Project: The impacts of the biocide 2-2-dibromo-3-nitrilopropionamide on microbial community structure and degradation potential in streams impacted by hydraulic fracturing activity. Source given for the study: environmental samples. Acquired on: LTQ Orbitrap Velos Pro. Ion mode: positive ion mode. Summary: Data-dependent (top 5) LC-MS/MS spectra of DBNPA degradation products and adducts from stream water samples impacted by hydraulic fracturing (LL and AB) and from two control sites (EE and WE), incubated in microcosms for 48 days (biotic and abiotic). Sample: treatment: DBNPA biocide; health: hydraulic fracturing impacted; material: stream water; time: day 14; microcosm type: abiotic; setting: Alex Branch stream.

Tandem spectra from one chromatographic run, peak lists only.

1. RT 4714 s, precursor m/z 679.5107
m/z 679.5157 [100.0]; 661.5062 [45.3]; 662.5097 [19.3]; 435.3363 [12.3]; 452.3630 [6.1]; 336.2307 [4.2]; 562.3998 [4.0]; 436.3203 [3.7]; 643.4960 [3.5]; 453.3463 [3.1].

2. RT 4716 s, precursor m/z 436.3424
m/z 336.2281 [100.0]; 226.1914 [46.9]; 436.3365 [45.4]; 337.2316 [36.1]; 417.3225 [32.9]; 209.1649 [21.4]; 418.3255 [18.1]; 210.1489 [15.2]; 227.1948 [11.6]; 335.2442 [4.6].

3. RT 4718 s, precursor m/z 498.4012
m/z 480.1299 [100.0]; 481.1050 [52.6]; 453.3453 [19.5]; 480.9872 [10.5]; 159.0923 [9.9]; 435.3122 [9.4]; 417.3016 [7.9]; 391.7453 [7.3]; 435.2746 [7.0]; 405.0820 [5.9].

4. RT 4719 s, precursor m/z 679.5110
m/z 679.5153 [100.0]; 661.5059 [29.4]; 662.5094 [11.3]; 435.3360 [8.6]; 452.3627 [5.7]; 336.2304 [3.6]; 562.3994 [3.4]; 436.3199 [3.3]; 643.4955 [3.2]; 326.2824 [2.4].

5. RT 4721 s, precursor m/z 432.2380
m/z 388.1833 [100.0]; 268.1260 [16.9]; 415.0818 [13.3]; 267.1228 [10.8]; 387.1797 [10.6]; 418.0869 [7.3]; 370.1737 [6.4]; 419.0909 [4.6]; 322.9158 [3.3]; 320.9194 [3.1].

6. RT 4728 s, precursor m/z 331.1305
m/z 175.0154 [100.0]; 275.0678 [91.9]; 231.0781 [27.1]; 331.1305 [16.8]; 227.0467 [13.0]; 181.0259 [5.1]; 303.0764 [4.7].

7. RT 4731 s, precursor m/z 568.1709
m/z 369.0797 [100.0]; 551.1643 [83.9]; 368.0765 [71.3]; 524.1166 [65.5]; 506.1063 [50.3]; 351.0693 [41.7]; 350.0659 [36.5]; 201.1022 [25.3]; 476.1238 [23.5]; 489.9793 [17.7].

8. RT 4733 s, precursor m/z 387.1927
m/z 331.1304 [100.0]; 332.1338 [97.8]; 202.0499 [14.7]; 369.2382 [12.7]; 370.2416 [4.2]; 355.2227 [3.4].

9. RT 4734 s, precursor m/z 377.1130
m/z 349.0818 [100.0]; 377.1131 [90.7]; 331.0713 [20.3]; 321.0506 [13.1].

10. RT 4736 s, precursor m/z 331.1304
m/z 175.0155 [100.0]; 275.0680 [69.5]; 231.0782 [28.8]; 276.0713 [12.5]; 227.0468 [10.6]; 176.0188 [9.7]; 181.0260 [5.3]; 232.0814 [4.4]; 303.0765 [3.7].

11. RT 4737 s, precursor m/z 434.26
m/z 389.1991 [100.0]; 388.1966 [17.7].

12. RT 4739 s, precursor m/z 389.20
m/z 333.1360 [100.0]; 332.1337 [44.3]; 202.0497 [11.5]; 370.2417 [10.5]; 203.0530 [8.2]; 208.1697 [8.0]; 331.1306 [6.7]; 370.0901 [3.4].

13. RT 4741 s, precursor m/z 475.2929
m/z 388.1961 [100.0]; 466.2667 [64.4]; 385.2307 [55.0]; 457.1043 [45.3]; 387.1942 [40.3]; 233.1650 [33.6]; 446.9260 [24.0]; 409.7484 [22.9]; 409.2454 [20.0]; 336.1928 [17.3].

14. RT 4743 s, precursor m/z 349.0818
m/z 321.0506 [100.0]; 349.0819 [51.0]; 303.0401 [26.1]; 331.0712 [23.1].

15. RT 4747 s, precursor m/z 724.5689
m/z 524.1177 [100.0]; 523.1141 [41.7]; 506.1072 [26.1]; 679.4120 [22.2]; 505.1041 [14.1]; 706.2018 [5.8]; 706.1535 [4.8]; 616.1738 [4.5]; 350.0652 [3.8].

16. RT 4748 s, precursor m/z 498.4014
m/z 481.1046 [100.0]; 480.9861 [56.7]; 482.1067 [30.4]; 159.0919 [23.4]; 391.7438 [17.6]; 418.0800 [15.1]; 481.9660 [13.5]; 323.0188 [11.5]; 481.9941 [8.7]; 400.0049 [8.2].

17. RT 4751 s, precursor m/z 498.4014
m/z 480.1299 [100.0]; 481.1051 [37.7]; 480.9883 [10.9]; 391.7452 [9.8]; 405.0820 [9.2]; 453.3444 [8.6]; 159.0924 [6.2]; 435.3123 [5.1]; 453.3073 [4.9]; 298.0442 [4.2].

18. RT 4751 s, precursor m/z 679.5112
m/z 679.5154 [100.0]; 661.5059 [36.8]; 662.5095 [12.6]; 435.3361 [8.9]; 452.3628 [5.8]; 562.3995 [3.7]; 336.2305 [3.7]; 436.3199 [3.4]; 643.4956 [3.3]; 326.2824 [2.4].

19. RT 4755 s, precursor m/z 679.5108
m/z 679.5152 [100.0]; 661.5056 [62.2]; 662.5090 [25.5]; 435.3359 [14.3]; 452.3625 [6.2]; 336.2303 [4.8]; 562.3995 [4.3]; 643.4950 [4.0]; 453.3462 [3.8]; 436.3201 [3.4].

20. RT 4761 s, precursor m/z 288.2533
m/z 227.2005 [100.0]; 106.0862 [90.0]; 288.2533 [17.7]; 270.2426 [16.4]; 88.0756 [14.1].

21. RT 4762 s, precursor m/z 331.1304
m/z 175.0154 [100.0]; 275.0678 [86.3]; 231.0781 [29.9]; 227.0467 [11.6]; 303.0764 [10.6]; 232.0393 [6.9]; 202.0496 [5.8]; 181.0259 [5.5]; 248.0342 [3.2].

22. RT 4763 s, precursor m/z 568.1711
m/z 369.0793 [100.0]; 551.1641 [96.4]; 524.1163 [92.9]; 368.0762 [90.7]; 351.0688 [56.3]; 506.1064 [51.3]; 350.0656 [39.1]; 476.1224 [37.8]; 429.1522 [29.9]; 343.3064 [25.6].

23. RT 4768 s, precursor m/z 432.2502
m/z 388.1981 [100.0]; 388.1774 [21.2]; 415.0821 [13.9]; 387.1944 [13.8]; 320.9195 [5.2]; 418.0881 [4.1]; 322.9161 [4.0]; 268.1265 [3.9]; 419.0894 [3.8].

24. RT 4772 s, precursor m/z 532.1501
m/z 439.0926 [100.0]; 532.1503 [81.2]; 514.1400 [25.7]; 487.0927 [8.7]; 503.1351 [6.1]; 425.1135 [5.6]; 496.0666 [5.2].

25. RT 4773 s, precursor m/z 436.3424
m/z 336.2281 [100.0]; 226.1914 [50.3]; 337.2316 [43.7]; 436.3365 [37.8]; 417.3227 [34.6]; 209.1650 [21.5]; 418.3256 [20.3]; 210.1490 [17.4]; 227.1949 [12.8]; 210.1682 [4.9].

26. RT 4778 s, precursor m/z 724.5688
m/z 524.1172 [100.0]; 523.1132 [41.8]; 679.4109 [38.3]; 506.1066 [25.5]; 616.1697 [9.5]; 719.9984 [9.0]; 679.3467 [7.9]; 651.4011 [7.7]; 505.1009 [7.2]; 350.0654 [6.1].

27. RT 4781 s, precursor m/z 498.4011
m/z 481.1036 [100.0]; 480.9853 [49.8]; 482.1085 [27.3]; 159.0920 [22.8]; 454.1063 [9.9]; 418.0800 [8.9]; 323.0209 [8.1]; 481.9961 [7.8]; 481.9641 [7.8]; 454.3470 [6.8].

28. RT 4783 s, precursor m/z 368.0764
m/z 351.0692 [100.0]; 350.0661 [74.6]; 337.2121 [19.0].

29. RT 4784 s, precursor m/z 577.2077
m/z 532.1510 [100.0]; 533.0426 [20.1]; 532.0805 [19.6]; 559.0771 [11.4]; 559.1383 [9.8]; 551.0539 [8.8]; 377.1134 [7.1]; 559.0200 [6.5]; 514.3087 [4.3]; 554.9207 [3.0].

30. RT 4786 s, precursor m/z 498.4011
m/z 480.1295 [100.0]; 481.1043 [50.8]; 480.9878 [22.4]; 453.3445 [19.9]; 435.3118 [10.6]; 405.0816 [9.4]; 479.9910 [7.3]; 435.2767 [6.8]; 418.0808 [4.8]; 298.0432 [4.7].

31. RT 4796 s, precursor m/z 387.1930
m/z 331.1304 [100.0]; 369.2383 [64.4]; 355.2229 [18.7]; 337.2120 [14.3].

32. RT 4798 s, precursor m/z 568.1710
m/z 369.0803 [100.0]; 524.1166 [84.7]; 368.0769 [83.3]; 551.1646 [75.3]; 351.0692 [53.5]; 506.1064 [53.2]; 350.0675 [26.3]; 343.3077 [23.4]; 201.1022 [21.3]; 461.1132 [18.8].

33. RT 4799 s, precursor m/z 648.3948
m/z 567.3173 [100.0]; 415.2335 [64.1]; 585.3281 [49.0]; 397.2229 [41.6]; 568.3210 [24.8]; 586.3315 [13.4]; 227.1283 [12.3]; 549.3072 [10.5]; 416.2369 [10.1]; 398.2264 [5.9].

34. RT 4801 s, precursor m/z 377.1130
m/z 349.0817 [100.0]; 377.1130 [81.5]; 331.0712 [19.4]; 321.0506 [12.3].

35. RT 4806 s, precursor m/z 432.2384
m/z 267.1226 [100.0]; 387.1952 [86.5]; 387.1750 [34.2]; 369.1697 [5.9]; 331.1301 [3.6].

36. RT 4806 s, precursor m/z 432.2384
m/z 388.1994 [100.0]; 388.1800 [74.1]; 268.1262 [41.1]; 267.1227 [32.3]; 387.1960 [10.9]; 387.1769 [9.7]; 415.0814 [7.5]; 370.1735 [6.2]; 419.0904 [3.6]; 320.9194 [3.4].

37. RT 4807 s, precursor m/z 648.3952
m/z 568.3198 [100.0]; 586.3304 [50.6]; 416.2361 [32.8]; 415.2332 [29.3]; 398.2258 [20.9]; 567.3168 [11.4]; 397.2223 [10.8]; 631.1271 [10.7]; 626.8950 [5.0]; 227.1282 [5.0].

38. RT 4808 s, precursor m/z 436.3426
m/z 336.2282 [100.0]; 337.2316 [68.6]; 226.1915 [54.2]; 417.3226 [30.5]; 418.3256 [28.5]; 436.3364 [23.6]; 209.1650 [23.5]; 210.1489 [19.9]; 227.1949 [18.8]; 210.1682 [7.1].

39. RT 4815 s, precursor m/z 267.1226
m/z 119.0492 [100.0]; 249.1122 [74.4]; 131.0703 [21.7]; 253.0649 [16.9]; 113.0597 [14.8]; 137.0598 [13.4]; 267.1235 [5.7]; 95.0492 [4.4]; 244.0600 [3.5]; 231.1014 [3.1].

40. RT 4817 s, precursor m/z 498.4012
m/z 480.1297 [100.0]; 481.1052 [51.9]; 453.3453 [28.1]; 480.9877 [27.9]; 435.3120 [14.0]; 405.0806 [10.0]; 418.0811 [9.8]; 435.2784 [9.5]; 159.0925 [8.0]; 417.3041 [8.0].

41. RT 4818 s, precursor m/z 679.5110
m/z 679.5153 [100.0]; 661.5057 [52.3]; 662.5092 [16.2]; 435.3360 [10.6]; 452.3626 [5.4]; 562.3995 [3.9]; 336.2303 [3.8]; 643.4953 [3.6]; 436.3198 [3.1]; 326.2823 [2.6].

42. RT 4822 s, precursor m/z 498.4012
m/z 481.1056 [100.0]; 480.9869 [43.8]; 482.1083 [25.4]; 159.0923 [17.2]; 418.0815 [12.7]; 481.9901 [11.3]; 481.3391 [10.7]; 454.3480 [10.3]; 481.9687 [6.9]; 158.8515 [5.3].

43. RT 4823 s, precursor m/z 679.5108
m/z 679.5154 [100.0]; 661.5058 [61.5]; 662.5092 [25.4]; 435.3360 [14.6]; 452.3628 [6.1]; 336.2305 [5.0]; 562.3997 [4.4]; 643.4957 [4.2]; 436.3202 [3.7]; 453.3463 [3.6].

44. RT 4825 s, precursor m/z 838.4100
m/z 431.1917 [100.0]; 345.1548 [96.5]; 517.2287 [72.5]; 603.2654 [38.1]; 363.1654 [35.6]; 449.2023 [34.5]; 535.2391 [28.3]; 241.1074 [26.5]; 432.1952 [24.4]; 518.2318 [24.2].

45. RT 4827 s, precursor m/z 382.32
m/z 350.0660 [100.0]; 103.0753 [70.8]; 364.0813 [66.3]; 175.1328 [20.7]; 337.2581 [9.1].

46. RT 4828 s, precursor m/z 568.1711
m/z 369.0798 [100.0]; 551.1641 [79.8]; 524.1166 [76.8]; 368.0766 [76.6]; 506.1064 [50.1]; 350.0662 [45.9]; 351.0690 [43.8]; 201.1025 [25.3]; 453.3436 [18.1]; 343.3060 [16.7].

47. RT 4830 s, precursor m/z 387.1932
m/z 331.1303 [100.0]; 369.2382 [99.9]; 355.2228 [28.0]; 337.2120 [22.4]; 369.0795 [4.4].

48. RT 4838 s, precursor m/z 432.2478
m/z 387.1943 [100.0]; 267.1227 [21.2]; 387.1728 [17.7].

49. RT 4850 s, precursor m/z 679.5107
m/z 679.5154 [100.0]; 661.5057 [65.4]; 662.5093 [18.2]; 435.3360 [11.7]; 452.3627 [6.1]; 336.2304 [4.3]; 562.3998 [4.1]; 643.4954 [3.9]; 436.3199 [3.3]; 453.3463 [3.2].

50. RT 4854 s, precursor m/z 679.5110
m/z 679.5155 [100.0]; 661.5059 [67.9]; 662.5092 [28.1]; 435.3361 [15.0]; 452.3628 [6.3]; 336.2305 [5.1]; 562.3997 [4.5]; 643.4955 [4.3]; 436.3202 [3.7]; 453.3463 [3.7].

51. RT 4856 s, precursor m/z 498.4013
m/z 481.1033 [100.0]; 480.9858 [67.2]; 482.1080 [25.2]; 159.0917 [22.6]; 418.0798 [15.2]; 454.1698 [13.6]; 481.9648 [11.4]; 481.9894 [8.5]; 481.3366 [7.6]; 298.0461 [6.3].

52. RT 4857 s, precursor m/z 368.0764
m/z 351.0692 [100.0]; 350.0661 [74.8]; 337.2121 [11.7].

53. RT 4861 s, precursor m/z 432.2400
m/z 387.1944 [100.0]; 387.1733 [21.2]; 267.1226 [19.8].

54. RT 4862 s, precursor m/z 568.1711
m/z 551.1639 [100.0]; 369.0795 [84.6]; 524.1166 [79.5]; 368.0761 [73.4]; 506.1054 [56.0]; 351.0693 [46.8]; 350.0652 [24.2]; 343.3057 [20.8]; 476.1215 [18.4]; 201.1013 [15.7].

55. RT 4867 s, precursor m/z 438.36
m/z 412.0818 [100.0]; 338.2346 [92.1]; 337.2315 [45.9]; 419.3294 [33.5]; 227.1949 [33.1]; 411.0983 [28.7]; 376.0820 [25.5]; 410.0774 [16.1]; 226.1916 [15.9]; 211.1522 [14.4].

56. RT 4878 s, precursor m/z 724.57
m/z 524.1179 [100.0]; 523.1145 [40.3]; 679.4127 [36.8]; 506.1066 [31.3]; 505.1031 [17.3]; 719.9940 [12.3]; 707.0918 [10.5]; 616.1733 [7.5]; 568.7951 [7.3]; 379.7605 [7.0].

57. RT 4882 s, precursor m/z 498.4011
m/z 480.1295 [100.0]; 481.1049 [70.5]; 480.9876 [43.8]; 453.3458 [30.8]; 418.0815 [13.0]; 481.9710 [11.8]; 479.9940 [11.6]; 159.0922 [10.8]; 409.0268 [9.6]; 400.0705 [5.7].

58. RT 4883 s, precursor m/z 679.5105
m/z 679.5153 [100.0]; 661.5056 [62.2]; 662.5092 [17.9]; 435.3360 [11.3]; 452.3627 [6.1]; 336.2303 [4.4]; 562.3997 [4.1]; 643.4954 [4.0]; 436.3199 [3.3]; 453.3463 [3.3].

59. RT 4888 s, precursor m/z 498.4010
m/z 481.1033 [100.0]; 454.1700 [71.9]; 480.9849 [70.1]; 482.1071 [25.8]; 159.0918 [22.3]; 481.9646 [18.9]; 411.1819 [17.0]; 481.9926 [16.5]; 454.3462 [13.1]; 418.0793 [12.2].

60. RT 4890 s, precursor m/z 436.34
m/z 336.2282 [100.0]; 337.2317 [55.7]; 226.1915 [49.0]; 417.3227 [28.5]; 418.3256 [23.8]; 209.1650 [21.7]; 210.1490 [18.5]; 227.1949 [15.7]; 436.3365 [13.7]; 210.1684 [5.8].

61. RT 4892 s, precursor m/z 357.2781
m/z 323.0392 [100.0]; 343.1725 [96.3]; 298.2742 [76.9]; 295.2257 [54.5]; 313.2377 [53.0]; 280.0850 [43.3]; 340.0638 [33.7]; 313.1432 [32.3]; 341.0920 [32.3]; 340.0833 [24.9].

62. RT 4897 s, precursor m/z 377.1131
m/z 349.0817 [100.0]; 377.1130 [74.1]; 331.0712 [18.8]; 321.0505 [12.2].

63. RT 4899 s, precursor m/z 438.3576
m/z 412.0815 [100.0]; 338.2339 [44.3]; 337.2310 [27.3]; 411.0981 [21.5]; 376.0816 [18.6]; 419.3285 [17.6]; 410.0777 [11.6]; 226.1915 [10.2]; 227.1951 [9.5]; 415.7435 [9.3].

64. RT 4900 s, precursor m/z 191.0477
m/z 145.9899 [100.0]; 175.0488 [92.8]; 145.0270 [23.5]; 163.0376 [14.6]; 116.9958 [12.8]; 119.0114 [8.6]; 144.9820 [7.3]; 129.9587 [7.3]; 147.0426 [5.8]; 164.0003 [4.9].

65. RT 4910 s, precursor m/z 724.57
m/z 524.1169 [100.0]; 523.1138 [34.4]; 679.4116 [28.4]; 506.1066 [25.0]; 624.4249 [8.2]; 423.3181 [7.1]; 625.6444 [6.9]; 341.2455 [6.1]; 585.3812 [5.7]; 699.7256 [5.6].

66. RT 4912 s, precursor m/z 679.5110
m/z 679.5145 [100.0]; 661.5047 [74.9]; 662.5083 [18.7]; 435.3354 [13.1]; 452.3620 [6.6]; 336.2300 [5.4]; 643.4946 [4.5]; 562.3990 [4.4]; 436.3193 [3.6]; 326.2819 [3.4].

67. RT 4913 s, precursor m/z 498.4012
m/z 481.1043 [100.0]; 480.1294 [84.0]; 480.9871 [72.7]; 453.3450 [33.2]; 481.9714 [20.8]; 418.0806 [16.9]; 159.0924 [15.5]; 479.9912 [12.8]; 409.0257 [10.5]; 417.0726 [7.0].

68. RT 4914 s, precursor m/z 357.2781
m/z 322.0345 [100.0]; 339.0609 [20.2]; 340.0451 [14.3]; 343.1737 [10.0]; 348.2424 [8.7]; 136.0058 [7.5]; 323.0393 [7.5]; 250.1541 [5.7]; 334.8132 [5.0]; 321.0515 [5.0].

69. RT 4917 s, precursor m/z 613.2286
m/z 595.4063 [100.0]; 201.1020 [25.6]; 568.1718 [24.2]; 581.3904 [19.4]; 369.2382 [16.5]; 505.1029 [15.5]; 337.2123 [13.5]; 563.3785 [9.7]; 368.0768 [9.4]; 355.2224 [7.9].

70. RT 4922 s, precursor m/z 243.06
m/z 187.0375 [100.0]; 225.0644 [95.0]; 197.0582 [79.1]; 169.0270 [53.8]; 197.0331 [33.1]; 215.0689 [12.4]; 225.9773 [8.8]; 224.9935 [5.6]; 154.0036 [5.1].

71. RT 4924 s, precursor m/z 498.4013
m/z 454.1700 [100.0]; 481.1027 [69.6]; 480.9851 [48.3]; 482.1062 [15.3]; 418.0810 [14.5]; 159.0916 [11.1]; 411.1836 [9.8]; 481.9919 [9.0]; 481.9640 [6.9]; 233.1261 [4.9].

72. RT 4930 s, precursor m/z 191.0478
m/z 175.0489 [100.0]; 145.9899 [43.0]; 145.0270 [25.0]; 163.0376 [14.9]; 116.9957 [13.0]; 119.0114 [12.1]; 147.0426 [6.1]; 129.9586 [4.6]; 90.9800 [4.1]; 144.9822 [3.8].

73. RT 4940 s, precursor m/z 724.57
m/z 524.1170 [100.0]; 523.1127 [51.0]; 506.1051 [22.4]; 679.4119 [21.9]; 423.3209 [18.1]; 651.4006 [14.7]; 341.2438 [12.3]; 624.4229 [12.0]; 505.1022 [10.6]; 541.3523 [7.6].

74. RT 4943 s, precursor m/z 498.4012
m/z 481.1051 [100.0]; 480.1295 [76.8]; 480.9878 [76.7]; 453.3457 [29.5]; 159.0925 [20.5]; 418.0811 [17.7]; 479.9940 [16.1]; 481.9717 [13.8]; 323.0211 [9.7]; 405.0810 [7.6].

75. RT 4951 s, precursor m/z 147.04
m/z 116.9957 [100.0]; 90.9800 [20.8]; 143.0113 [17.1]; 118.9912 [16.2]; 142.9911 [15.1]; 140.9956 [11.5]; 115.9880 [10.1]; 114.9800 [7.9]; 119.9954 [7.6]; 116.9755 [7.0].

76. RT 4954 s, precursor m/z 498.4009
m/z 454.1696 [100.0]; 481.1027 [75.0]; 480.9850 [58.2]; 159.0916 [19.6]; 482.1053 [17.4]; 418.0781 [13.4]; 481.9922 [13.2]; 481.9628 [11.0]; 417.0718 [7.1]; 323.0182 [6.2].

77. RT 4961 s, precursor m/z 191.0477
m/z 175.0489 [100.0]; 145.9900 [58.4]; 145.0271 [25.2]; 163.0376 [15.6]; 116.9958 [15.6]; 119.0114 [14.0]; 147.0427 [6.4]; 129.9587 [5.3]; 144.9822 [5.2]; 164.0005 [4.0].

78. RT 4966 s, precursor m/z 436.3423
m/z 336.2281 [100.0]; 337.2314 [75.1]; 226.1913 [57.4]; 418.3254 [32.0]; 417.3223 [27.9]; 209.1649 [21.6]; 227.1948 [21.6]; 210.1489 [18.9]; 436.3367 [9.8]; 210.1681 [7.6].

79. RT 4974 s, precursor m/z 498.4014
m/z 481.1047 [100.0]; 480.9875 [65.1]; 480.1297 [52.7]; 418.0809 [20.7]; 479.9930 [19.9]; 481.9720 [19.6]; 453.3450 [18.0]; 409.0279 [16.8]; 159.0922 [13.6]; 323.0186 [6.6].

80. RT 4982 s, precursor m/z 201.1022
m/z 201.1023 [100.0]; 108.0444 [58.7]; 128.1434 [52.8]; 187.0274 [8.9]; 136.0054 [7.1]; 160.0632 [6.5]; 184.0753 [4.8]; 119.9956 [3.8]; 120.0240 [3.6]; 155.9814 [3.6].

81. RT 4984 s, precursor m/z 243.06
m/z 187.0376 [100.0]; 225.0644 [96.8]; 197.0583 [77.5]; 169.0270 [53.1]; 197.0331 [32.5]; 215.0690 [11.2]; 225.9773 [10.3]; 224.9935 [6.5]; 154.0035 [5.1]; 197.9612 [4.2].

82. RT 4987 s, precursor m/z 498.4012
m/z 454.1700 [100.0]; 480.9850 [98.3]; 481.1024 [91.0]; 159.0916 [25.6]; 482.1071 [24.0]; 418.0794 [21.4]; 481.9903 [20.1]; 481.9654 [16.4]; 437.9801 [9.7]; 283.1440 [8.6].

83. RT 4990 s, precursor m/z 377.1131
m/z 349.0817 [100.0]; 377.1131 [64.2]; 331.0712 [18.3]; 321.0506 [12.0].

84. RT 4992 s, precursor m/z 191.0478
m/z 175.0489 [100.0]; 145.9899 [45.7]; 145.0271 [23.5]; 163.0376 [14.7]; 116.9958 [14.2]; 119.0114 [12.2]; 147.0428 [6.5]; 144.9822 [5.1]; 129.9586 [4.7]; 90.9801 [3.4].

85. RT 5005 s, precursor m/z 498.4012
m/z 481.1052 [100.0]; 480.9876 [82.4]; 480.1291 [45.1]; 418.0811 [24.0]; 481.9712 [20.6]; 453.3445 [15.6]; 479.9926 [15.4]; 159.0923 [14.2]; 409.0271 [13.2]; 400.0700 [12.7].

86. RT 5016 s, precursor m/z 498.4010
m/z 481.1027 [100.0]; 480.9850 [77.7]; 454.1702 [50.5]; 482.1064 [29.7]; 418.0796 [19.1]; 481.9911 [15.4]; 159.0918 [12.7]; 481.9640 [11.6]; 417.0704 [10.2]; 419.0824 [8.9].

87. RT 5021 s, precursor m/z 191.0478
m/z 175.0489 [100.0]; 145.9899 [86.9]; 145.0271 [22.4]; 116.9957 [16.4]; 163.0376 [15.1]; 119.0114 [11.4]; 129.9586 [9.5]; 144.9822 [7.3]; 164.0005 [5.4]; 147.0426 [5.2].

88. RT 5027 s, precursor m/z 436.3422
m/z 336.2281 [100.0]; 337.2316 [78.5]; 226.1914 [55.8]; 418.3254 [33.9]; 417.3222 [26.9]; 209.1649 [23.8]; 227.1948 [22.4]; 210.1490 [20.7]; 436.3365 [10.1]; 210.1683 [9.7].

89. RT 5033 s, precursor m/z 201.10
m/z 201.1022 [100.0]; 108.0444 [53.5]; 128.1434 [53.5]; 187.0280 [8.2]; 136.0056 [7.2]; 120.0235 [6.4]; 184.0754 [4.3]; 160.0630 [4.2]; 119.9954 [3.5]; 117.9951 [2.5].

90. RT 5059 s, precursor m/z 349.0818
m/z 322.0345 [100.0]; 321.0506 [23.1]; 304.0240 [9.6]; 349.0817 [7.7]; 303.0400 [6.1]; 331.0710 [5.2].

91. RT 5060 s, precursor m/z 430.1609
m/z 385.1030 [100.0]; 413.0770 [30.5]; 320.9194 [14.0]; 318.9227 [8.9]; 368.0755 [8.7]; 216.1230 [8.5]; 402.0610 [8.1]; 412.0116 [7.2]; 412.0479 [7.2]; 342.0176 [5.1].

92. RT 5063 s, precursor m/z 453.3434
m/z 435.3330 [100.0]; 436.3363 [48.6]; 209.1649 [32.9]; 336.2281 [21.2]; 453.3434 [12.7]; 226.1913 [10.2]; 210.1488 [6.9]; 417.3226 [5.7]; 337.2314 [4.1]; 210.1681 [3.8].

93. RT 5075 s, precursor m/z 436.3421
m/z 337.2316 [100.0]; 336.2281 [100.0]; 226.1914 [52.2]; 418.3254 [37.8]; 227.1949 [29.3]; 417.3223 [26.0]; 209.1648 [23.6]; 210.1488 [21.0]; 210.1680 [9.1]; 436.3360 [8.1].

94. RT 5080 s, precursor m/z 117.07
m/z 100.1120 [100.0]; 99.0996 [7.8]; 90.0584 [7.4]; 99.1302 [6.4]; 80.8878 [6.1]; 66.9456 [6.0]; 77.9988 [5.9]; 87.9115 [5.5]; 95.1155 [5.2].

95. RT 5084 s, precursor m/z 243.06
m/z 187.0376 [100.0]; 225.0645 [98.6]; 197.0583 [76.2]; 169.0271 [47.5]; 197.0331 [34.4]; 225.9773 [14.2]; 215.0689 [11.9]; 224.9935 [8.4]; 197.9612 [7.9]; 196.9537 [5.2].

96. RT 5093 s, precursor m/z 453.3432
m/z 435.3332 [100.0]; 436.3365 [46.0]; 209.1650 [33.7]; 336.2281 [21.7]; 453.3437 [12.1]; 226.1914 [10.1]; 210.1489 [6.7]; 417.3225 [5.3]; 210.1682 [3.0].

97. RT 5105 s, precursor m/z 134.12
m/z 116.1070 [100.0]; 72.0807 [39.6]; 120.0233 [16.6]; 106.0079 [7.0]; 126.0438 [6.0]; 119.9956 [5.9]; 121.9270 [4.2]; 84.1207 [4.2]; 60.0638 [4.1]; 78.0925 [3.8].

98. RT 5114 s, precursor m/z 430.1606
m/z 385.1030 [100.0]; 320.9190 [34.8]; 413.0769 [32.2]; 318.9226 [17.2]; 342.0169 [16.4]; 368.0762 [11.7]; 120.0236 [6.7]; 210.9499 [6.3]; 360.0279 [6.2]; 412.0442 [5.8].

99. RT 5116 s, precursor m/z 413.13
m/z 368.0765 [100.0]; 395.1239 [29.1]; 395.0659 [10.7]; 377.1136 [3.1].

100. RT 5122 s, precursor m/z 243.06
m/z 225.0645 [100.0]; 187.0376 [98.4]; 197.0583 [78.3]; 169.0270 [47.1]; 197.0331 [34.8]; 225.9773 [14.2]; 215.0689 [12.0]; 197.9613 [11.6]; 224.9935 [9.4]; 196.9537 [6.3].
